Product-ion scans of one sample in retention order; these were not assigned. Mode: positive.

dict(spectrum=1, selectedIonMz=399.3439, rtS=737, peakList=[(111.0918, 183), (118.9278, 153), (123.1341, 190), (132.1276, 172), (136.0937, 173), (144.1007, 999), (153.0719, 153), (163.1734, 165), (197.1809, 180), (209.1078, 180), (306.2083, 207), (311.3267, 251), (319.3522, 180), (335.3456, 247), (336.2690, 490), (338.2738, 156), (352.3978, 154), (397.3481, 352)])

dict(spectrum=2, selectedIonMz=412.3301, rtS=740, peakList=[(376.3679, 999), (377.3729, 207)])

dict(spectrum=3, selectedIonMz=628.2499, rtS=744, peakList=[(167.0762, 87), (223.0924, 387), (225.0744, 279), (267.0309, 129), (281.0900, 110), (285.0488, 389), (287.0403, 92), (299.1015, 601), (300.0991, 213), (303.0579, 81), (341.0584, 90), (355.1168, 999), (356.1201, 246), (357.1142, 176), (359.0760, 282), (371.1494, 133), (373.1356, 144), (429.1445, 97)])

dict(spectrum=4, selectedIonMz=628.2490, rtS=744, peakList=[(167.0762, 133), (223.0927, 551), (225.0741, 483), (267.0331, 121), (281.0882, 149), (285.0486, 391), (286.0478, 117), (299.1017, 526), (300.1037, 152), (303.0591, 102), (355.1174, 999), (356.1158, 287), (357.1151, 214), (359.0755, 219), (360.0818, 128), (371.1525, 176), (373.1304, 108), (429.1511, 95)])

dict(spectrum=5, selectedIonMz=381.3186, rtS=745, peakList=[(99.0757, 224), (109.1149, 226), (112.0916, 248), (150.0838, 230), (178.1111, 243), (209.1048, 235), (234.1456, 697), (263.1671, 331), (279.2095, 516), (291.2083, 999), (292.2155, 243), (293.2216, 246), (308.2562, 217), (322.2546, 241), (336.2773, 990), (337.3685, 234), (364.3706, 230), (379.2157, 409)])

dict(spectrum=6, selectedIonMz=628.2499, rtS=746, peakList=[(167.0764, 144), (223.0924, 564), (224.0927, 99), (225.0718, 396), (281.0880, 100), (285.0465, 474), (286.0470, 108), (299.1017, 599), (300.1019, 159), (301.0992, 89), (303.0595, 155), (355.1155, 999), (356.1170, 373), (357.1121, 224), (359.0743, 273), (360.0782, 88), (371.1484, 158), (373.1341, 95)])

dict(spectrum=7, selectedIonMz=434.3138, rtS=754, peakList=[(137.0874, 78), (206.1555, 43), (376.3660, 999), (377.2969, 49), (377.3683, 240), (387.2367, 135), (388.2625, 41), (389.2462, 54), (390.2314, 89), (431.4113, 382), (432.2938, 54), (432.4137, 103)])

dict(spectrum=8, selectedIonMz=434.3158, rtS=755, peakList=[(136.1281, 64), (158.9986, 65), (159.1340, 55), (181.0662, 61), (183.1216, 71), (201.0489, 61), (247.1989, 53), (332.1451, 65), (376.3649, 999), (377.3652, 190), (378.1570, 56), (378.3752, 134), (388.2284, 110), (389.2392, 90), (431.4124, 763), (432.3081, 108), (432.4149, 350), (434.3104, 136)])

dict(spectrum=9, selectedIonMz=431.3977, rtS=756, peakList=[(109.1144, 103), (129.1289, 93), (145.1507, 169), (147.1584, 87), (174.9935, 91), (175.0514, 100), (182.1519, 129), (188.1542, 100), (193.1484, 104), (221.2018, 141), (256.0988, 88), (305.2720, 97), (376.3651, 999), (387.2375, 262), (388.2160, 104), (389.2251, 127), (401.0348, 86), (429.3811, 206)])

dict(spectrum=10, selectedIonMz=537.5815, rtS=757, peakList=[(281.3308, 146), (282.3132, 999), (283.3156, 176), (299.3424, 113), (300.3455, 48), (461.3326, 43)])

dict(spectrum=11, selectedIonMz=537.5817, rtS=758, peakList=[(281.3321, 120), (282.3140, 999), (283.3174, 351), (299.3421, 151), (461.3440, 43)])

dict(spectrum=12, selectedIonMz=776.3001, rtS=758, peakList=[(167.0756, 181), (223.0891, 173), (225.0694, 218), (285.0419, 241), (299.0994, 648), (300.0970, 172), (303.0593, 137), (355.1112, 999), (356.1185, 353), (357.1151, 210), (359.0745, 563), (360.0740, 153), (371.1481, 173), (372.1478, 139), (373.1253, 139), (429.1414, 247), (430.1387, 149), (445.1709, 165)])

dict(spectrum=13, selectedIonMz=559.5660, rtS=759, peakList=[(144.0957, 591), (153.1138, 920), (171.1375, 560), (177.1174, 493), (191.0928, 560), (197.0113, 512), (253.0950, 706), (255.7499, 463), (280.1490, 530), (283.0796, 999), (320.3334, 579), (344.2085, 719), (355.3801, 986), (444.3699, 572), (456.4448, 627), (487.4538, 469), (517.4149, 469), (557.4653, 889)])

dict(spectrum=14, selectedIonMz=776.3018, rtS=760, peakList=[(167.0766, 133), (223.0906, 286), (225.0719, 167), (281.0852, 164), (285.0438, 202), (299.0957, 670), (300.0988, 131), (355.1133, 999), (356.1074, 227), (357.1071, 149), (359.0681, 195), (360.0789, 150), (371.1451, 322), (373.1232, 141), (429.1370, 318), (430.1399, 117), (431.1414, 147), (503.1613, 130)])

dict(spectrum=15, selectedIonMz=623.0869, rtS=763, peakList=[(126.0046, 69), (168.0184, 60), (267.9769, 114), (329.9983, 59), (331.9900, 159), (352.0037, 94), (394.0137, 222), (414.0220, 166), (416.0227, 128), (456.0397, 281), (458.0353, 77), (476.0508, 162), (477.0565, 56), (478.0447, 316), (479.0354, 54), (540.0696, 999), (541.0784, 84), (558.0845, 417)])

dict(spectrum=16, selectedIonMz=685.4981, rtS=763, peakList=[(115.0883, 238), (210.9166, 277), (218.0089, 252), (311.3405, 250), (326.3013, 259), (335.2290, 272), (341.0592, 279), (376.3518, 247), (379.2625, 227), (439.2536, 263), (448.2863, 220), (469.4017, 223), (549.5582, 334), (573.1562, 250), (608.4647, 336), (609.4853, 252), (615.5719, 999), (616.5712, 445)])

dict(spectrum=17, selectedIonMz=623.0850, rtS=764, peakList=[(269.9652, 65), (289.9804, 71), (292.9655, 65), (331.9887, 135), (352.0059, 67), (354.0031, 51), (392.0237, 74), (394.0195, 256), (414.0206, 102), (416.0232, 141), (456.0460, 209), (458.0317, 90), (476.0526, 269), (478.0561, 356), (540.0740, 999), (541.0685, 123), (558.0901, 505), (621.4824, 80)])

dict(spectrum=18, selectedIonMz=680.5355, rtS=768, peakList=[(115.0875, 106), (376.3666, 105), (439.2580, 266), (440.2621, 97), (495.3262, 630), (496.3186, 217), (497.3286, 104), (551.3926, 999), (552.3942, 377), (553.3951, 104), (607.4711, 565), (608.4547, 167), (615.5891, 125), (627.5516, 70), (663.5397, 435), (664.5325, 81), (665.5328, 124), (677.4825, 99)])

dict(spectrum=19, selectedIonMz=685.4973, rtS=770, peakList=[(197.1388, 213), (267.1784, 196), (285.0465, 236), (307.1898, 196), (329.2116, 215), (329.2411, 211), (333.1683, 217), (335.2968, 196), (343.3768, 236), (347.1453, 196), (376.3703, 518), (377.3660, 404), (553.3953, 281), (609.4730, 226), (615.5673, 999), (616.5635, 563), (683.3550, 206), (683.6041, 258)])

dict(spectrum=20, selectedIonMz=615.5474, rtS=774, peakList=[(179.1274, 600), (182.1028, 533), (224.1059, 611), (241.1283, 817), (250.2108, 527), (251.1486, 551), (267.1581, 854), (311.2938, 702), (333.2314, 533), (372.3303, 539), (374.3617, 551), (376.3571, 999), (377.3667, 696), (405.3596, 563), (433.3271, 593), (577.4990, 587), (599.5153, 654), (613.5895, 842)])

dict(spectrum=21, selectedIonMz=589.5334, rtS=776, peakList=[(313.3083, 76), (376.3580, 45), (545.2500, 40), (585.5881, 44), (587.5593, 59), (587.6232, 999)])

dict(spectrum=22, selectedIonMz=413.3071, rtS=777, peakList=[(101.0746, 242), (111.0923, 276), (133.1195, 460), (140.0878, 307), (142.0618, 239), (163.1485, 999), (172.1184, 279), (189.0344, 660), (251.1665, 266), (258.1747, 237), (265.1705, 281), (299.2594, 484), (301.1808, 542), (312.1770, 247), (356.2625, 421), (377.3635, 242), (411.1473, 266), (411.2619, 360)])

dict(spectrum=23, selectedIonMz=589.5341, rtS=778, peakList=[(96.0592, 47), (97.0720, 51), (116.0826, 46), (126.1523, 78), (134.9190, 49), (209.0935, 78), (210.0758, 48), (233.1418, 56), (239.1443, 46), (245.0795, 60), (333.1458, 54), (404.3932, 69), (455.3343, 46), (521.4118, 48), (528.3120, 47), (567.1402, 45), (587.5482, 74), (587.6158, 999)])

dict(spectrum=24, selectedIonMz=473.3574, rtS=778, peakList=[(129.0705, 88), (163.1399, 64), (175.1681, 69), (197.1015, 77), (207.1372, 61), (229.1199, 85), (249.0964, 230), (305.1640, 491), (306.1612, 86), (316.2418, 69), (361.2357, 999), (361.4245, 72), (362.2399, 368), (417.3012, 81), (430.2363, 62), (470.2790, 92), (471.3838, 189), (471.4175, 183)])

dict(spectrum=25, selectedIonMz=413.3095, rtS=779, peakList=[(115.1004, 773), (121.1115, 664), (122.0432, 534), (137.0759, 520), (158.0924, 520), (159.0327, 602), (175.1298, 999), (180.1668, 643), (197.1038, 718), (213.0981, 520), (258.1646, 684), (283.1252, 670), (293.2086, 547), (301.1730, 896), (304.1723, 575), (356.2439, 801), (376.1924, 534), (411.3622, 595)])

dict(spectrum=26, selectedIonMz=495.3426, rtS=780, peakList=[(100.0849, 802), (144.1131, 782), (155.1025, 764), (163.0835, 655), (196.0504, 553), (211.0424, 999), (219.1385, 700), (284.1351, 534), (307.1586, 547), (309.1322, 528), (319.1800, 560), (355.1814, 522), (356.2733, 598), (432.2646, 617), (433.2704, 751), (448.4029, 675), (451.2099, 522), (451.3168, 820)])

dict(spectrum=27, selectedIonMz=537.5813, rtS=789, peakList=[(209.1039, 44), (254.2795, 46), (281.3275, 133), (282.3123, 999), (283.3165, 205), (284.3208, 47), (285.0732, 48), (299.3393, 86), (462.3250, 54)])

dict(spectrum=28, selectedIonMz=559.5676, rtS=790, peakList=[(177.1590, 675), (207.1110, 769), (213.1372, 734), (233.1418, 675), (241.1339, 803), (249.2567, 863), (257.9821, 657), (327.1288, 760), (337.1937, 717), (350.2375, 820), (425.2196, 726), (485.2807, 888), (499.2583, 880), (507.2071, 717), (517.3517, 717), (541.0668, 803), (557.4928, 700), (557.5437, 999)])

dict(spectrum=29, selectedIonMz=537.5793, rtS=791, peakList=[(123.1268, 51), (126.0746, 46), (205.1417, 42), (207.1202, 64), (237.1471, 51), (243.0454, 40), (281.3288, 120), (282.3099, 999), (283.3141, 241), (299.3354, 125), (349.2082, 47), (404.3256, 40), (405.3670, 46), (461.3393, 63), (500.4286, 42)])

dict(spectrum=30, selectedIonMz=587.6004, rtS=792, peakList=[(123.0592, 856), (146.0611, 650), (155.1315, 999), (163.1614, 722), (195.0951, 809), (222.0565, 650), (276.1072, 896), (277.1015, 682), (351.3484, 745), (354.3704, 777), (395.2456, 912), (426.3419, 730), (469.2573, 714), (471.2047, 650), (514.4734, 674), (565.4398, 809), (584.5465, 960), (585.4112, 650)])

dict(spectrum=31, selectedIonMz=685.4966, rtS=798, peakList=[(101.0911, 819), (137.0764, 563), (181.1068, 999), (182.2135, 633), (186.0442, 697), (187.1367, 535), (219.0479, 540), (223.0964, 506), (261.2158, 883), (331.1636, 535), (341.0511, 558), (345.0258, 540), (355.1064, 552), (496.3354, 523), (497.3376, 837), (554.4050, 680), (609.4969, 709), (682.5573, 947)])

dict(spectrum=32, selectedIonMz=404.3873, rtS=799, peakList=[(125.1082, 524), (165.0766, 493), (176.0894, 999), (192.1144, 603), (193.1133, 542), (205.0483, 609), (207.1541, 512), (216.1467, 554), (232.2103, 469), (237.1022, 481), (269.0175, 518), (272.0672, 506), (289.1915, 566), (359.2469, 566), (361.2765, 524), (369.3468, 633), (388.3460, 506), (402.2433, 627)])

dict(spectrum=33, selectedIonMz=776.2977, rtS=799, peakList=[(167.0708, 92), (223.0889, 233), (225.0733, 137), (281.0914, 61), (285.0392, 129), (299.0968, 409), (301.0975, 93), (355.1134, 999), (356.1139, 141), (357.1055, 134), (359.0676, 243), (360.0747, 99), (371.1464, 233), (372.1447, 82), (373.1231, 64), (429.1402, 121), (430.1374, 96), (445.1698, 96)])

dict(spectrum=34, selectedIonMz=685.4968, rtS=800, peakList=[(122.0396, 235), (137.0712, 221), (197.1049, 319), (223.1181, 334), (237.1377, 288), (239.1212, 299), (283.1790, 246), (349.2363, 250), (405.3173, 235), (496.3365, 999), (497.3258, 394), (552.3968, 525), (553.4081, 675), (609.4800, 596), (665.5378, 614), (682.3674, 416), (682.5691, 494), (683.5837, 233)])

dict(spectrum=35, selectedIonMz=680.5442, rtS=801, peakList=[(107.1026, 41), (439.2551, 186), (440.2698, 60), (441.2620, 45), (495.3260, 999), (496.3228, 200), (497.3285, 62), (551.3941, 996), (552.4017, 472), (553.4109, 61), (607.3875, 48), (607.4641, 663), (608.4656, 422), (609.4684, 123), (663.5337, 600), (664.5334, 225), (665.5452, 63), (677.5345, 40)])

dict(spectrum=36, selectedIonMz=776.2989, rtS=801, peakList=[(167.0815, 136), (223.0907, 285), (225.0740, 100), (285.0456, 160), (299.1003, 440), (300.1007, 134), (341.0594, 85), (355.1134, 999), (356.1110, 250), (357.1182, 104), (359.0723, 360), (360.0716, 148), (371.1414, 245), (372.1498, 112), (415.0855, 71), (417.0869, 75), (429.1438, 168), (445.1743, 78)])

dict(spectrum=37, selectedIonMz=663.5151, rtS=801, peakList=[(239.1783, 63), (239.2014, 78), (273.0690, 64), (293.2165, 65), (383.1885, 175), (439.2592, 230), (440.2422, 70), (440.2766, 66), (483.3120, 62), (495.3267, 999), (496.3294, 180), (551.3996, 619), (552.4030, 86), (607.4697, 406), (608.4562, 84), (608.5157, 65), (660.5788, 63), (661.5432, 94)])

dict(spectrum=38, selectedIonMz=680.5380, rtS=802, peakList=[(383.1848, 46), (439.2568, 144), (440.2621, 80), (495.3280, 999), (496.3265, 307), (551.3971, 850), (552.3971, 327), (553.4014, 65), (607.4663, 602), (608.4639, 234), (609.4687, 60), (663.5374, 382), (664.5327, 185)])

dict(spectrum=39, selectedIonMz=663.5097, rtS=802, peakList=[(295.2630, 72), (377.1358, 79), (383.1942, 118), (439.2055, 85), (439.2634, 386), (495.3263, 999), (496.3227, 509), (497.3303, 266), (499.2131, 72), (551.3937, 955), (552.3979, 290), (553.4066, 216), (607.4438, 301), (607.4745, 347), (608.4739, 155), (625.5352, 76), (661.5338, 83), (661.5742, 103)])

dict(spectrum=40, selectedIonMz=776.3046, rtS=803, peakList=[(149.0632, 111), (167.0757, 129), (223.0915, 329), (225.0702, 175), (285.0443, 297), (297.1177, 123), (299.0960, 508), (300.0988, 145), (355.1138, 999), (356.1135, 271), (357.1108, 213), (359.0710, 479), (360.0732, 156), (371.1464, 290), (372.1440, 107), (429.1395, 229), (430.1438, 117), (445.1725, 127)])

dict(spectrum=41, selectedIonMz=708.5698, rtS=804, peakList=[(133.0106, 83), (164.0312, 88), (356.1276, 83), (377.2409, 84), (439.2403, 105), (477.2829, 80), (495.3252, 756), (496.3146, 224), (511.2318, 84), (551.3983, 822), (552.4022, 279), (553.4098, 139), (590.5461, 86), (607.4645, 999), (608.4696, 240), (609.4762, 119), (663.5259, 701), (664.5350, 257)])

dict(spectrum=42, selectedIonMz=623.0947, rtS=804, peakList=[(249.0045, 190), (269.9722, 208), (287.9766, 101), (289.9746, 147), (291.9756, 141), (331.9969, 278), (332.9994, 131), (333.9941, 153), (352.9994, 119), (394.0153, 193), (416.0280, 156), (456.0415, 140), (476.0498, 159), (478.0464, 418), (540.0736, 999), (541.0707, 203), (558.0837, 271), (619.5822, 108)])

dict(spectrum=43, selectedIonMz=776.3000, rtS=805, peakList=[(167.0741, 114), (223.0913, 338), (225.0716, 154), (281.0851, 120), (285.0441, 224), (297.1173, 78), (299.0974, 470), (300.0984, 107), (341.0591, 96), (355.1127, 999), (356.1143, 302), (357.1111, 209), (359.0737, 433), (360.0739, 129), (371.1431, 280), (373.1339, 81), (429.1399, 229), (430.1424, 82)])

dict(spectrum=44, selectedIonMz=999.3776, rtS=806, peakList=[(223.0909, 249), (225.0714, 194), (285.0412, 116), (299.0983, 444), (341.0623, 175), (355.1124, 999), (356.1129, 387), (357.1043, 229), (359.0717, 449), (371.1469, 470), (372.1471, 171), (373.1347, 165), (429.1422, 425), (430.1353, 156), (431.1435, 168), (445.1880, 135), (446.1733, 101), (503.1675, 129)])

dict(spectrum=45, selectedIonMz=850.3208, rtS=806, peakList=[(223.0914, 218), (239.1217, 157), (285.0435, 231), (299.1040, 382), (300.0962, 310), (341.0514, 132), (355.1119, 999), (356.1161, 182), (357.1109, 270), (359.0682, 528), (360.0696, 127), (371.1445, 462), (372.1436, 171), (373.1316, 191), (374.1272, 136), (429.1401, 259), (445.1731, 240), (447.1749, 129)])

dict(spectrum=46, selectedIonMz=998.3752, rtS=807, peakList=[(223.0914, 220), (239.1184, 126), (285.0417, 187), (299.0954, 384), (355.1127, 999), (356.1158, 391), (357.1078, 182), (359.0721, 323), (360.0699, 185), (361.0706, 138), (371.1469, 599), (372.1445, 175), (373.1306, 195), (429.1408, 383), (430.1399, 160), (431.1377, 153), (445.1720, 133), (446.1756, 124)])

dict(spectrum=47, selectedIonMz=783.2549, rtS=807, peakList=[(149.0651, 107), (179.1207, 102), (223.0922, 112), (299.0981, 94), (299.1355, 94), (300.0955, 183), (301.1050, 142), (302.1075, 92), (355.1190, 204), (357.1104, 129), (358.1046, 165), (359.0706, 117), (359.1179, 148), (361.0709, 172), (374.1311, 87), (430.1511, 95), (431.1430, 115), (781.2795, 999)])

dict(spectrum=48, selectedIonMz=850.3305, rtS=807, peakList=[(167.0782, 124), (223.0918, 92), (281.0845, 75), (285.0511, 117), (287.0416, 83), (297.1236, 84), (298.1205, 98), (299.0987, 286), (355.1138, 999), (356.1146, 271), (357.1094, 190), (359.0710, 310), (360.0683, 111), (371.1481, 312), (373.1315, 97), (415.0892, 104), (429.1383, 349), (431.1431, 142)])

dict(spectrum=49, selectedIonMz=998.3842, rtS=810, peakList=[(167.0787, 149), (225.0738, 162), (285.0496, 209), (297.1172, 133), (299.0979, 328), (300.1010, 193), (341.0563, 140), (355.1138, 999), (356.1154, 323), (357.1153, 162), (359.0701, 497), (360.0682, 150), (371.1508, 362), (372.1492, 139), (429.1399, 272), (431.1366, 110), (445.1750, 189), (503.1716, 107)])

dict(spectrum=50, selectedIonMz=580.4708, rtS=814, peakList=[(147.0948, 221), (209.1444, 306), (227.1251, 252), (229.1398, 252), (254.0380, 247), (255.1427, 242), (282.3153, 265), (298.2195, 221), (299.2358, 873), (303.1781, 272), (319.1067, 347), (322.0791, 236), (362.3488, 231), (380.2812, 999), (398.1592, 298), (544.1274, 229), (563.4904, 260), (578.8903, 221)])

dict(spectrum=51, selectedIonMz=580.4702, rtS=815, peakList=[(133.1147, 299), (137.1137, 262), (196.0414, 248), (211.1140, 412), (254.0375, 272), (257.0670, 259), (272.2018, 299), (282.3051, 341), (299.2339, 999), (376.1884, 283), (380.2898, 883), (381.2886, 259), (470.4639, 309), (475.5222, 270), (525.4535, 804), (533.2689, 320), (577.5114, 309), (578.7362, 840)])

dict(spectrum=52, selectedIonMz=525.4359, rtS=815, peakList=[(123.0620, 58), (124.1029, 59), (137.0748, 67), (175.0604, 60), (210.0743, 64), (223.1105, 87), (247.0787, 80), (268.1266, 72), (271.1945, 166), (279.2018, 76), (299.2334, 999), (300.2377, 251), (395.0975, 59), (403.3212, 77), (419.2838, 62), (465.3535, 61), (477.8763, 60), (523.3793, 84)])

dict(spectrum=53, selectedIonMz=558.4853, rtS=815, peakList=[(109.0785, 312), (114.0782, 321), (132.0829, 451), (140.0923, 197), (197.0953, 284), (204.0879, 391), (247.0580, 243), (255.0261, 201), (299.2324, 550), (321.2458, 259), (322.2722, 444), (322.2990, 395), (340.2962, 999), (341.2977, 312), (358.1113, 224), (525.4482, 363), (556.2816, 231), (556.3708, 266)])

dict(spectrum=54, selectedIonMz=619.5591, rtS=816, peakList=[(123.0549, 202), (267.2141, 167), (289.9753, 140), (290.0197, 137), (327.1955, 160), (352.0167, 154), (376.3654, 160), (394.0192, 283), (414.0304, 370), (456.0554, 146), (478.0462, 340), (503.3625, 141), (511.4846, 144), (540.0750, 999), (558.0828, 427), (616.6613, 386), (617.4984, 234), (617.5768, 185)])

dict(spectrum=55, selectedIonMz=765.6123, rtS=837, peakList=[(101.0847, 999), (133.0058, 492), (159.1335, 389), (169.0261, 367), (179.1235, 360), (180.9171, 441), (211.0346, 404), (244.0867, 345), (280.0493, 356), (299.1016, 334), (311.2029, 345), (338.2425, 397), (347.0408, 386), (377.1367, 386), (383.0890, 349), (735.6338, 342), (763.1102, 327), (763.5707, 371)])

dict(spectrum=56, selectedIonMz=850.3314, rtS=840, peakList=[(167.0745, 113), (223.0917, 299), (225.0686, 176), (285.0448, 266), (299.0984, 453), (300.1001, 117), (341.0672, 115), (355.1096, 999), (356.1190, 318), (357.1148, 141), (359.0716, 293), (360.0748, 232), (371.1479, 366), (373.1485, 121), (429.1395, 214), (430.1436, 144), (445.1731, 167), (447.1795, 124)])

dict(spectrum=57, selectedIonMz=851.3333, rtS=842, peakList=[(223.0937, 297), (225.0733, 109), (281.0869, 100), (285.0508, 153), (299.1014, 412), (341.0619, 151), (355.1176, 999), (356.1181, 431), (357.1229, 171), (359.0751, 378), (371.1543, 243), (373.1221, 251), (373.1515, 145), (429.1425, 359), (430.1344, 102), (430.1621, 106), (431.1371, 118), (445.1890, 138)])

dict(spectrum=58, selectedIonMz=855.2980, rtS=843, peakList=[(110.1229, 255), (167.0696, 307), (223.0914, 644), (225.0753, 326), (226.9836, 404), (251.0645, 292), (269.0286, 333), (285.0492, 395), (299.1007, 422), (301.1049, 262), (355.0801, 237), (355.1276, 609), (356.1187, 999), (357.1147, 313), (359.0746, 425), (360.0742, 295), (372.1535, 369), (373.1494, 326)])

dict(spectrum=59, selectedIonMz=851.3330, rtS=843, peakList=[(216.9460, 116), (223.0951, 333), (226.9770, 123), (267.0412, 145), (285.0509, 252), (299.1001, 624), (300.0992, 174), (355.1134, 999), (356.1190, 464), (357.1139, 187), (359.0732, 288), (360.0752, 141), (371.1493, 361), (372.1520, 160), (373.1244, 111), (387.0511, 108), (429.1468, 455), (445.1823, 177)])

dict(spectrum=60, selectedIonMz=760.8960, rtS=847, peakList=[(157.0040, 51), (158.9804, 255), (216.9502, 387), (218.9460, 232), (226.9790, 999), (251.0619, 86), (284.9427, 81), (352.9421, 192), (354.9497, 81), (362.9729, 104), (420.9421, 161), (422.9357, 120), (430.9680, 74), (733.6061, 102), (757.6085, 756), (758.1178, 421), (758.6185, 460), (759.1091, 150)])

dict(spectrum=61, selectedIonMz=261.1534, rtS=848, peakList=[(105.0773, 795), (108.0908, 925), (109.0240, 680), (133.0781, 811), (147.0882, 557), (148.1024, 606), (162.1380, 999), (186.0716, 672), (205.1386, 622), (245.1871, 802)])

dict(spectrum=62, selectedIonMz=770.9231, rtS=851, peakList=[(158.9844, 157), (226.9804, 999), (362.9705, 202), (430.9681, 153)])

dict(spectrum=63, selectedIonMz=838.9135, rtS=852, peakList=[(158.9826, 105), (226.9810, 999), (294.9800, 85), (362.9729, 377), (430.9684, 324), (498.9669, 72), (566.9592, 61)])

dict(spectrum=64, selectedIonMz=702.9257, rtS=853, peakList=[(158.9839, 244), (226.9799, 999), (294.9742, 44), (362.9732, 153), (430.9684, 61)])

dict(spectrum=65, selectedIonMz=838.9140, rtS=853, peakList=[(158.9836, 81), (226.9791, 999), (294.9771, 102), (362.9725, 384), (430.9683, 330), (498.9655, 61)])

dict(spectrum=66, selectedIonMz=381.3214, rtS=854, peakList=[(112.0892, 192), (126.1067, 242), (178.1077, 111), (178.1465, 60), (180.1244, 103), (206.1442, 140), (225.1892, 155), (234.1416, 547), (235.1481, 98), (236.1572, 176), (263.1707, 89), (265.1895, 67), (279.2072, 243), (291.2083, 939), (292.2113, 122), (322.2516, 72), (336.2723, 999), (337.2760, 183)])

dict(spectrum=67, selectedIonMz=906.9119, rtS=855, peakList=[(158.9830, 93), (226.9794, 999), (227.9843, 126), (294.9724, 85), (362.9755, 399), (363.9708, 49), (430.9702, 445), (498.9696, 152), (566.9597, 58), (634.9374, 46), (634.9713, 46)])

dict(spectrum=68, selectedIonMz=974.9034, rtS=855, peakList=[(140.0865, 104), (173.0305, 71), (174.9630, 70), (226.9826, 332), (294.9815, 86), (362.9745, 336), (368.9425, 91), (430.9698, 999), (431.9746, 115), (498.9655, 287), (515.0446, 70), (566.9562, 459), (567.9453, 73), (634.9476, 95), (702.9588, 201), (717.2810, 77), (770.9333, 157), (906.9177, 69)])

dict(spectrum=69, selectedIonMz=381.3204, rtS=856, peakList=[(112.0883, 124), (126.1080, 161), (178.1098, 87), (180.1286, 86), (206.1375, 59), (207.1494, 59), (225.1879, 189), (234.1413, 492), (235.1467, 113), (236.1594, 101), (263.1654, 81), (279.2044, 206), (280.2098, 91), (291.2092, 939), (292.2120, 108), (320.2326, 77), (336.2706, 999), (337.2741, 183)])

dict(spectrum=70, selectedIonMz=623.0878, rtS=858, peakList=[(126.0060, 59), (245.9651, 58), (289.9804, 67), (330.0036, 56), (331.9910, 68), (352.0056, 118), (352.9892, 48), (394.0200, 158), (414.0289, 131), (416.0231, 169), (456.0396, 220), (458.0428, 56), (476.0533, 180), (478.0529, 280), (479.0465, 55), (540.0717, 999), (541.0787, 70), (558.0869, 250)])

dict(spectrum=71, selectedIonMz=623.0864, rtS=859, peakList=[(287.9837, 60), (289.9796, 106), (291.9774, 52), (331.9962, 138), (350.0048, 52), (352.0112, 103), (372.0211, 61), (394.0200, 140), (414.0298, 153), (416.0251, 162), (456.0470, 203), (458.0393, 80), (476.0519, 223), (478.0508, 357), (479.0384, 60), (540.0731, 999), (541.0722, 97), (558.0884, 341)])

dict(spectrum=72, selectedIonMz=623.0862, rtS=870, peakList=[(274.9666, 45), (289.9807, 63), (290.9633, 44), (311.9865, 46), (330.0002, 44), (331.9980, 100), (333.9912, 46), (352.0061, 114), (354.0007, 49), (394.0229, 217), (414.0317, 122), (416.0272, 129), (456.0441, 201), (476.0558, 172), (478.0502, 305), (540.0745, 999), (541.0786, 99), (558.0890, 246)])

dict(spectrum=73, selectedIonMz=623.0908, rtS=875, peakList=[(269.9751, 90), (289.9805, 72), (290.9663, 73), (331.9998, 171), (352.0078, 127), (354.0037, 61), (394.0241, 292), (412.0344, 53), (414.0349, 156), (416.0295, 117), (456.0482, 270), (458.0424, 87), (476.0577, 218), (478.0531, 430), (479.0519, 65), (540.0762, 999), (541.0811, 148), (558.0895, 404)])

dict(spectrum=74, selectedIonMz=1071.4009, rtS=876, peakList=[(98.9943, 50), (130.0774, 63), (155.0621, 55), (243.0578, 999), (262.1498, 57), (319.2489, 52), (405.1311, 250), (513.2218, 51), (567.1977, 144), (569.5894, 58), (603.1909, 50), (729.2761, 118), (729.4092, 55), (822.1072, 69), (837.1693, 50), (862.2050, 53), (986.1641, 58), (995.8334, 55)])

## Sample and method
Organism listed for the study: Colostethus panamansis
Instrument: maXis
Extract: ethyl acetate
Setting: dorsal skin
Medium: R2A broth
Data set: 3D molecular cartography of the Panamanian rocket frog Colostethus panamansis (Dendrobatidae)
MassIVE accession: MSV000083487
